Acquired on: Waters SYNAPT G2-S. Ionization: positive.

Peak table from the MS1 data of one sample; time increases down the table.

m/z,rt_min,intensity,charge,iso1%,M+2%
248.954,3.88,1.2e2,-,-,-
108.959,3.88,1.1e2,-,-,-
290.891,3.88,1.1e2,-,-,-
135.942,3.88,1.0e2,-,-,-
187.004,3.88,9.4e1,-,-,-
381.120,3.88,8.4e1,-,-,-
150.969,3.89,1.6e2,-,-,-
282.222,3.89,1.0e2,-,-,-
112.053,3.89,9.8e1,-,-,-
114.948,3.89,9.3e1,-,-,-
228.875,3.89,8.3e1,-,-,-
158.978,3.91,1.6e2,-,-,-
213.933,3.91,1.2e2,-,-,-
211.939,3.91,1.1e2,-,-,-
298.883,3.91,1.1e2,-,-,-
282.049,3.91,8.5e1,-,-,-
278.910,3.93,1.0e2,-,-,-
162.968,3.93,9.4e1,-,-,-
210.903,3.93,9.2e1,-,-,-
336.874,3.93,9.0e1,-,-,-
153.954,3.93,8.6e1,-,-,-
190.873,3.93,7.9e1,-,-,-
176.969,3.94,1.9e2,-,-,-
198.909,3.94,1.5e2,-,-,-
229.893,3.94,1.5e2,-,-,-
226.876,3.94,1.5e2,-,-,-
176.982,3.94,1.4e2,-,-,-
256.897,3.94,1.2e2,-,-,-
208.955,3.94,1.2e2,-,-,-
154.976,3.94,1.2e2,-,-,-
122.019,3.94,1.0e2,-,-,-
164.916,3.96,9.3e1,-,-,-
235.170,3.96,9.3e1,-,-,-
173.097,3.96,7.6e1,-,-,-
430.240,3.98,1.3e2,-,-,-
176.946,3.98,1.2e2,-,-,-
176.914,3.98,1.1e2,-,-,-
120.025,3.98,1.1e2,-,-,-
273.877,3.98,1.0e2,-,-,-
164.932,3.98,9.9e1,-,-,-
435.165,3.98,9.5e1,-,-,-
104.964,4.01,1.4e2,-,-,-
198.917,4.01,1.4e2,-,-,-
226.927,4.01,1.3e2,-,-,-
114.091,4.01,1.2e2,-,-,-
158.959,4.01,1.2e2,-,-,-
182.953,4.01,1.1e2,-,-,-
217.120,4.01,9.0e1,-,-,-
146.905,4.01,7.9e1,-,-,-
224.927,4.02,2.3e2,-,-,-
197.923,4.02,1.5e2,-,-,-
272.930,4.02,1.4e2,-,-,-
176.974,4.02,1.3e2,-,-,-
136.922,4.02,1.3e2,-,-,-
274.895,4.02,1.0e2,-,-,-
136.989,4.02,9.2e1,-,-,-
200.951,4.04,2.0e2,-,-,-
230.957,4.04,1.8e2,-,-,-
114.970,4.04,1.3e2,-,-,-
274.899,4.04,1.2e2,-,-,-
177.953,4.04,1.1e2,-,-,-
262.861,4.04,9.4e1,-,-,-
182.980,4.06,1.3e2,-,-,-
141.071,4.06,1.2e2,-,-,-
226.895,4.06,7.5e1,-,-,-
191.085,4.07,1.4e2,-,-,-
228.948,4.07,1.4e2,-,-,-
346.885,4.07,1.3e2,-,-,-
179.126,4.07,1.2e2,-,-,-
163.908,4.07,1.2e2,-,-,-
318.865,4.07,1.1e2,-,-,-
190.948,4.07,1.1e2,-,-,-
270.916,4.07,9.9e1,-,-,-
180.961,4.07,9.5e1,-,-,-
220.179,4.09,1.4e2,-,-,-
195.913,4.09,1.3e2,-,-,-
246.110,4.09,1.2e2,-,-,-
216.926,4.09,1.1e2,-,-,-
194.999,4.09,8.8e1,-,-,-
221.161,4.11,1.2e2,-,-,-
282.051,4.11,1.0e2,-,-,-
185.029,4.11,1.0e2,-,-,-
254.916,4.11,8.7e1,-,-,-
196.937,4.11,8.2e1,-,-,-
102.970,4.11,7.6e1,-,-,-
258.863,4.12,1.0e2,-,-,-
264.899,4.12,9.2e1,-,-,-
160.977,4.12,8.9e1,-,-,-
303.085,4.12,8.7e1,-,-,-
158.975,4.15,2.2e2,-,-,-
171.977,4.15,1.8e2,-,-,-
195.119,4.15,1.6e2,-,-,-
169.924,4.15,1.4e2,-,-,-
136.953,4.15,1.4e2,-,-,-
208.911,4.15,1.3e2,-,-,-
246.932,4.15,9.1e1,-,-,-
228.872,4.15,8.6e1,-,-,-
194.910,4.17,1.3e2,-,-,-
212.901,4.17,1.1e2,-,-,-
218.865,4.17,1.1e2,-,-,-
